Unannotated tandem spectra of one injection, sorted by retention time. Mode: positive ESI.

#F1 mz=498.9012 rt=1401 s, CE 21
Peak m/z: 57.010 163.032 322.341 400.104 415.472
int: 90 94 95 87 100

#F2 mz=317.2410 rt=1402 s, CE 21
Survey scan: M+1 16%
Peak m/z: 102.128 117.077 162.992 187.846 205.157
int: 100 26 20 24 21

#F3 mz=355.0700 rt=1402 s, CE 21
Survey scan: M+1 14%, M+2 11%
Peak m/z: 50.990 70.882 73.047 111.123 203.085 285.009 322.008 355.070
int: 10 11 17 10 69 12 10 100

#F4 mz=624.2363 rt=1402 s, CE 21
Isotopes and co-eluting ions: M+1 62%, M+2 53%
Peak m/z: 76.906 125.068 203.085 295.104 369.120 386.248 443.048 470.844 624.237
int: 15 16 100 23 19 16 16 17 41

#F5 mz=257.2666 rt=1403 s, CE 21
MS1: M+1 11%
Peak m/z: 84.864 195.013 203.085 205.112 257.267
int: 7 8 34 7 100

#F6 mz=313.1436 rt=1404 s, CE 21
Peak m/z: 74.050 92.865 134.865 137.065 164.924 215.922 291.208 313.141
int: 79 79 77 78 100 81 86 89

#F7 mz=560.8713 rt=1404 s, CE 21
Peak m/z: 71.437 85.519 91.757 96.438 114.365 118.523 120.162 254.658 273.766
int: 74 76 76 100 94 73 87 78 82

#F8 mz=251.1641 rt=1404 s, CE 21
Peak m/z: 93.053 98.984 110.991 113.990 215.881 233.968 251.163
int: 15 24 14 16 18 16 100

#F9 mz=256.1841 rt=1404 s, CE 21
Peak m/z: 50.035 192.196 194.009 202.066 203.085 256.184
int: 1 1 12 2 7 100

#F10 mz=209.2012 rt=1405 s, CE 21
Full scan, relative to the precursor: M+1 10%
Peak m/z: 127.922 149.023 150.858 153.018 209.201
int: 2 2 2 2 100

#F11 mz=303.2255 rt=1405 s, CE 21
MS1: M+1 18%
Peak m/z: 57.901 66.047 102.128 129.842 182.867 217.207 251.141 253.864 298.309
int: 25 30 100 27 35 29 28 28 29

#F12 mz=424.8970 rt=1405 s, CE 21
Peak m/z: 66.892 158.964 192.248 202.078 203.086 352.989 361.964 385.020 424.897
int: 21 53 22 100 30 19 18 20 34

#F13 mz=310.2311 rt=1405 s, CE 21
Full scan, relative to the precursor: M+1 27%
Peak m/z: 80.109 80.968 102.901 125.107 202.078 207.186 219.090 222.803 310.231
int: 11 12 11 18 93 33 11 12 100

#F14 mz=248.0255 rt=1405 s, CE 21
Peak m/z: 97.957 174.973 202.078 203.083 219.991 248.026
int: 11 31 68 14 11 100

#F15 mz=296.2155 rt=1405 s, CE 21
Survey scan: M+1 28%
Peak m/z: 90.977 125.107 167.996 202.077 207.186 283.206 296.215
int: 6 21 5 29 42 5 100

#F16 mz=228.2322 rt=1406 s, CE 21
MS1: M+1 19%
Peak m/z: 65.927 82.893 202.077 210.149 228.232
int: 6 7 30 6 100

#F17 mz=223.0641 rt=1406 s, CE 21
Peak m/z: 89.053 110.978 125.901 149.023 159.907 202.078 223.063
int: 20 19 19 33 17 100 90

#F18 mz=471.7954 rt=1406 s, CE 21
Peak m/z: 156.870 173.971 188.905 202.077 337.054
int: 23 22 21 100 18

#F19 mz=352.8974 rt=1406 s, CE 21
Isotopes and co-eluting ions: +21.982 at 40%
Peak m/z: 64.095 202.078 202.959 203.086 286.685
int: 18 100 16 16 16

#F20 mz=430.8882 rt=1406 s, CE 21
Peak m/z: 72.940 98.984 158.964 167.948 192.781 202.078 208.953 351.058 410.031 430.887
int: 17 22 73 18 24 100 16 17 18 24

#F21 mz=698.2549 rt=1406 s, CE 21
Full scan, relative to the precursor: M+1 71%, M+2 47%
Peak m/z: 135.065 170.822 202.078 210.226 221.084 239.094 295.104 345.348 369.120 698.252
int: 14 16 100 15 29 24 24 15 46 95

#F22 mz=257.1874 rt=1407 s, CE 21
Peak m/z: 66.059 150.016 176.123 200.062 202.078 203.084 239.891 257.188
int: 8 8 8 8 41 13 8 100

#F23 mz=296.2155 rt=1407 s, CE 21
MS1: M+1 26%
Peak m/z: 57.052 58.944 104.876 119.921 141.846 202.078 203.084 208.189
int: 18 24 19 17 17 100 21 23

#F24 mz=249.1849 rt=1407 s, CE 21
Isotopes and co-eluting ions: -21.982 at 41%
Peak m/z: 64.034 72.085 126.920 141.934 202.078 249.184
int: 16 16 15 16 100 76

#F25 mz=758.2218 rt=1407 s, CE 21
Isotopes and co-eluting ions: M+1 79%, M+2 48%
Peak m/z: 149.045 167.055 221.084 225.043 239.095 281.051 299.061 341.018 355.070 359.029 415.037 429.088 503.109 758.221
int: 7 3 10 5 7 18 21 4 15 16 17 14 6 100

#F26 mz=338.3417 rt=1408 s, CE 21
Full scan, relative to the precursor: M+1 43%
Peak m/z: 57.009 92.913 139.844 145.950 172.959 338.342
int: 12 12 12 11 12 100

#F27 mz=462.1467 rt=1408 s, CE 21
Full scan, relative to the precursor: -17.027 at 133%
Peak m/z: 59.922 70.941 100.856 252.112 304.829 453.677
int: 92 88 89 99 100 100

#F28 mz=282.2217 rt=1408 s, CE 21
Peak m/z: 67.030 68.983 84.981 90.977 222.800 282.223
int: 19 17 19 27 21 100

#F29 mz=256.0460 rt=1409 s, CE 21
Peak m/z: 61.075 68.067 193.999 194.009 201.055 202.928 223.976 256.046
int: 6 6 11 63 7 6 6 100

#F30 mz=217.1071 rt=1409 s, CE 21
Peak m/z: 155.070 173.081 188.069 217.106
int: 18 14 7 100

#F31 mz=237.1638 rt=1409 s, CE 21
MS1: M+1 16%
Peak m/z: 94.088 131.086 132.089 166.859
int: 30 73 100 30

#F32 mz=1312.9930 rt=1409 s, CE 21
Peak m/z: 440.288 442.812 857.075 949.534 1223.475
int: 100 81 80 87 97

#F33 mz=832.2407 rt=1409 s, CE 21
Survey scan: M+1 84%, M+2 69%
Peak m/z: 221.085 239.094 281.052 299.062 341.018 355.070 359.028 400.332 415.037 509.425 832.240
int: 12 10 9 15 7 49 9 4 9 5 100

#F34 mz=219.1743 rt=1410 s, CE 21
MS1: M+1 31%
Peak m/z: 50.020 59.936 82.104 126.964 144.972 158.819 208.073 219.174
int: 6 8 6 6 7 8 7 100

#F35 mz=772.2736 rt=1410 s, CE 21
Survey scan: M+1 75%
Peak m/z: 126.142 128.913 187.841 209.043 214.823 221.084 295.104 456.298 499.956 552.433 634.405 772.279
int: 81 74 73 69 71 88 87 68 76 71 68 100

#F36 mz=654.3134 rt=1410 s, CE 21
Peak m/z: 170.055 211.753 534.597 611.173
int: 87 89 100 84

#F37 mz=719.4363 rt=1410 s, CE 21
Peak m/z: 158.061 203.170 398.175 543.107 631.261
int: 87 99 100 87 97

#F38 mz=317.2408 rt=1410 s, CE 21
Peak m/z: 50.496 53.552 59.395 86.384 88.392 96.270 102.128 103.816 121.652 139.333 152.670 174.756 206.256
int: 36 36 32 46 38 34 100 38 36 38 36 35 34

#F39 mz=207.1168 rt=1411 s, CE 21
Peak m/z: 125.107 158.125 207.117
int: 89 53 100

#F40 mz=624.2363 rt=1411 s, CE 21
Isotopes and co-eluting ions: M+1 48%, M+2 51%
Peak m/z: 221.084 239.096 249.159 295.104 369.119 624.236
int: 62 50 38 63 46 100

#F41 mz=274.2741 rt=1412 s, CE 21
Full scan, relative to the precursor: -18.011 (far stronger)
Peak m/z: 50.344 52.283 56.223 72.292 72.362 81.312 134.574 140.411 204.238 274.274
int: 13 12 13 12 12 12 13 12 12 100

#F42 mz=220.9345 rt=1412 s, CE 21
Peak m/z: 60.894 90.977 92.090 108.030 115.003 165.055 220.935
int: 70 100 59 57 59 68 66

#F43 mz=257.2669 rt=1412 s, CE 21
Peak m/z: 79.957 247.809 257.267
int: 7 7 100

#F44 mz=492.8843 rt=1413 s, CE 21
Peak m/z: 102.128 108.857 158.964 273.244 335.953 360.242
int: 100 11 24 11 11 10

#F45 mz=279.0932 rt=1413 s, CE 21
Peak m/z: 71.086 149.023 167.034 197.032 215.762 251.071 279.092
int: 15 100 35 12 12 12 81

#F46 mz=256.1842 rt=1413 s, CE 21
Peak m/z: 194.009 256.184
int: 10 100

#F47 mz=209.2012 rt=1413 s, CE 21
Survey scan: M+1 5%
Peak m/z: 100.919 209.201
int: 2 100

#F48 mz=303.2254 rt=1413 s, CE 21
Peak m/z: 54.883 56.758 57.807 90.810 102.128 133.772 140.041
int: 33 37 37 34 100 42 35

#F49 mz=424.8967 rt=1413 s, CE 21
Peak m/z: 50.960 158.964 177.139 203.085 295.896 398.965 424.897
int: 18 48 18 100 17 18 29

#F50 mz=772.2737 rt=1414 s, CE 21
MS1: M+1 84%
Peak m/z: 100.651 122.722 203.085 249.852
int: 18 16 100 19

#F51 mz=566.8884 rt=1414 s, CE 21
Peak m/z: 68.342 101.414 106.731 106.736 140.922 165.659 168.643 172.777 184.664 510.728
int: 65 74 80 86 73 74 71 75 65 100

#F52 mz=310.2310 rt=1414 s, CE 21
Peak m/z: 50.938 77.953 90.976 156.109 207.186 310.231
int: 11 11 11 11 21 100

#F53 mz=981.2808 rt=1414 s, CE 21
Peak m/z: 146.037 160.820 203.085 281.848 471.348 981.281
int: 17 18 100 16 17 34

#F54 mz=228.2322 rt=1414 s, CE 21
Peak m/z: 119.941 131.056 202.065 203.085 223.979 228.232
int: 7 6 9 28 6 100

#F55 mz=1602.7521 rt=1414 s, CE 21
Peak m/z: 176.580 676.527 909.118 1473.582
int: 77 81 94 100

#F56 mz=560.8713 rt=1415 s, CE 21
Peak m/z: 106.129 111.060 152.082 195.070 253.316 267.272 405.466 473.789 485.725 530.664
int: 78 83 85 96 96 93 100 99 85 83

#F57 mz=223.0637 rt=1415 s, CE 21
Peak m/z: 55.060 92.929 142.035 149.023 223.063
int: 20 18 19 23 100

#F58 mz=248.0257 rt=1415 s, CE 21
Peak m/z: 88.003 96.106 106.139 111.048 174.973 229.858 237.731 244.272 248.025
int: 13 13 13 13 22 13 13 16 100

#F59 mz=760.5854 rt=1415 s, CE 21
Peak m/z: 149.045 184.074 203.086 221.085 225.043 299.061 300.062 341.019 355.070 359.028 361.026 417.035 431.087 760.585
int: 33 52 100 31 25 52 31 22 30 38 26 28 43 24

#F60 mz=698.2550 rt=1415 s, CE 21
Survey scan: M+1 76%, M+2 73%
Peak m/z: 78.139 108.403 128.363 128.681 141.797 193.684 206.902 239.095 316.062
int: 60 65 57 61 62 55 57 100 64

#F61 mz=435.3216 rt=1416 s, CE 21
Peak m/z: 56.803 64.974 67.520 68.514 217.243 249.350 334.138
int: 100 92 91 96 85 80 92

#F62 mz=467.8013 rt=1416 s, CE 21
Peak m/z: 65.057 138.954 184.795 188.835 203.086 249.738 274.840 304.934 344.371 378.744
int: 14 15 13 14 100 14 15 16 16 15

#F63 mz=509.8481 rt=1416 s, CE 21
Peak m/z: 76.024 117.999 203.085 211.130 246.753 321.668
int: 18 19 100 18 16 15

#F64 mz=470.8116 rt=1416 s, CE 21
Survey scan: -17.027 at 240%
Peak m/z: 55.110 56.153 64.786 65.517 70.165 83.801 118.711 130.797 266.271 300.081
int: 87 89 82 99 82 100 88 82 81 92

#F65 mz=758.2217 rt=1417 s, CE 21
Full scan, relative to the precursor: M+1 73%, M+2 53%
Peak m/z: 149.045 203.085 221.084 225.043 239.095 281.051 299.062 341.019 355.069 359.029 415.036 429.089 503.106 758.222
int: 11 15 8 9 5 16 28 9 18 13 16 13 13 100

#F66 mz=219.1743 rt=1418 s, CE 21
Peak m/z: 177.963 202.078 203.081 219.174
int: 6 35 7 100

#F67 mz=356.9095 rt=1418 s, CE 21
Peak m/z: 124.140 158.964 202.077 220.934 356.909
int: 15 37 100 35 47

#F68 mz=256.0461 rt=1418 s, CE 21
Peak m/z: 130.829 171.957 194.009 202.078 203.084 242.271 256.046
int: 6 7 54 31 8 7 100

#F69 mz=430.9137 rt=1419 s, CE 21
Peak m/z: 77.914 158.964 165.881 193.878 195.943 202.078 203.085 308.362 326.999 414.761
int: 19 54 18 16 15 100 22 19 18 17

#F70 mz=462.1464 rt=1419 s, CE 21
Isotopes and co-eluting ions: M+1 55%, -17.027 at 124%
Peak m/z: 53.736 54.838 59.598 70.606 76.337 100.308 106.271 132.428 165.599 202.078 333.034 374.089
int: 23 21 17 18 23 19 21 21 21 100 21 20

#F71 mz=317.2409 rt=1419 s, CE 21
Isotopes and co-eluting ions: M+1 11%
Peak m/z: 62.085 102.128 202.078 213.927 236.282
int: 19 51 100 15 17

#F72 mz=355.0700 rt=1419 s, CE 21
Peak m/z: 57.958 61.063 73.047 79.074 110.956 127.147 145.944 189.176 189.846 202.078 223.093 285.010 351.134 355.070
int: 8 11 17 9 8 10 9 9 8 48 9 14 10 100

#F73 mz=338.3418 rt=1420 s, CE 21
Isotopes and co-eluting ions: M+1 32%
Peak m/z: 52.931 59.082 120.110 202.078 236.244 338.342
int: 18 15 17 99 16 100

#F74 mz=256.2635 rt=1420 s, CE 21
Peak m/z: 50.966 51.932 105.024 111.881 166.070 194.009 203.085 207.090 240.146 245.979 256.263
int: 1 1 1 1 1 12 9 1 1 1 100

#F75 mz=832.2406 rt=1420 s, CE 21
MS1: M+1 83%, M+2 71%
Peak m/z: 215.210 221.084 239.096 276.736 281.050 299.061 355.070 359.028 364.793 415.035 497.990 832.239
int: 5 12 6 5 8 17 59 9 5 9 5 100

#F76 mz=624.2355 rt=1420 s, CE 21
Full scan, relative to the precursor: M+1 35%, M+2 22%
Peak m/z: 80.980 177.073 203.085 218.869 221.085 236.057 239.094 295.103 313.978 369.122 624.236
int: 11 11 100 12 15 11 21 17 11 15 32

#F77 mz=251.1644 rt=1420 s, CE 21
Peak m/z: 98.984 122.158 178.945 179.112 192.165 239.913 251.163
int: 21 13 13 16 12 14 100

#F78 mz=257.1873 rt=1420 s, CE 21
Peak m/z: 89.933 139.916 170.971 239.826 257.188
int: 8 8 7 8 100

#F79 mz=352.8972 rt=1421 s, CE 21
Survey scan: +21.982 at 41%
Peak m/z: 50.716 50.904 62.657 71.602 75.336 80.948 144.371 158.965
int: 74 78 71 73 84 100 70 79

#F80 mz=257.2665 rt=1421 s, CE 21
Peak m/z: 58.065 70.931 191.234 195.013 203.085 242.031 257.267
int: 7 7 8 9 49 7 100

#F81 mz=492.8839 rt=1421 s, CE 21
Peak m/z: 52.922 67.039 70.912 102.128 113.893 116.999 158.964 175.126 492.884
int: 16 13 14 100 15 14 30 16 20

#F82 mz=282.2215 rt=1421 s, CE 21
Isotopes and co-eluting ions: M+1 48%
Peak m/z: 77.889 136.124 143.089 192.244 253.103 282.222
int: 19 23 21 17 20 100

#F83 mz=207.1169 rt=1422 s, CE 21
Peak m/z: 64.087 125.107 203.086 207.116
int: 17 15 100 19

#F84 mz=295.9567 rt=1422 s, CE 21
Peak m/z: 90.977 97.928 125.102 125.107 164.936 207.186 221.117
int: 29 15 12 57 13 100 16

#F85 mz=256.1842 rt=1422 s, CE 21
Peak m/z: 60.017 94.114 100.135 147.129 170.866 194.009 226.837 256.184
int: 1 2 1 1 1 16 1 100

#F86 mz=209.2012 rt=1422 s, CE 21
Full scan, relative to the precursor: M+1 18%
Peak m/z: 147.862 149.023 167.142 203.085 209.201
int: 2 2 2 18 100

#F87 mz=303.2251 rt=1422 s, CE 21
Peak m/z: 71.315 71.317 89.173 169.878 203.085 207.721 212.708 219.200 223.652
int: 12 10 11 10 100 10 10 10 12

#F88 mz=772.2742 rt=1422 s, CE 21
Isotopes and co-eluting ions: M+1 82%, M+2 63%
Peak m/z: 119.886 176.934 180.056 203.086 268.074 417.042 433.985 533.896
int: 19 20 20 100 20 21 20 19

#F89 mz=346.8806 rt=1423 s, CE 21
Peak m/z: 57.963 80.948 104.933 113.154 203.085 234.023
int: 16 42 16 16 100 15

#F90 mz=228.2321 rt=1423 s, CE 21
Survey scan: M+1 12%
Peak m/z: 62.968 64.038 104.862 137.863 141.043 215.123 228.232
int: 6 6 6 6 6 6 100

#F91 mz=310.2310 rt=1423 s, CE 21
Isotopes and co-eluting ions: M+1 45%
Peak m/z: 100.961 117.096 144.911 164.030 207.186 231.977 310.232
int: 17 19 16 16 41 16 100

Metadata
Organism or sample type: Homo sapiens; human cytomegalovirus
Instrument: Thermo Orbitrap Exploris 240
Strain: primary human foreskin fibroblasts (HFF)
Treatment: HCMV infection with vehicle (water)
Time: 72 hours post infection
Method: positive mode, reversed phase C18
Material: cultured primary fibroblast cells
Sample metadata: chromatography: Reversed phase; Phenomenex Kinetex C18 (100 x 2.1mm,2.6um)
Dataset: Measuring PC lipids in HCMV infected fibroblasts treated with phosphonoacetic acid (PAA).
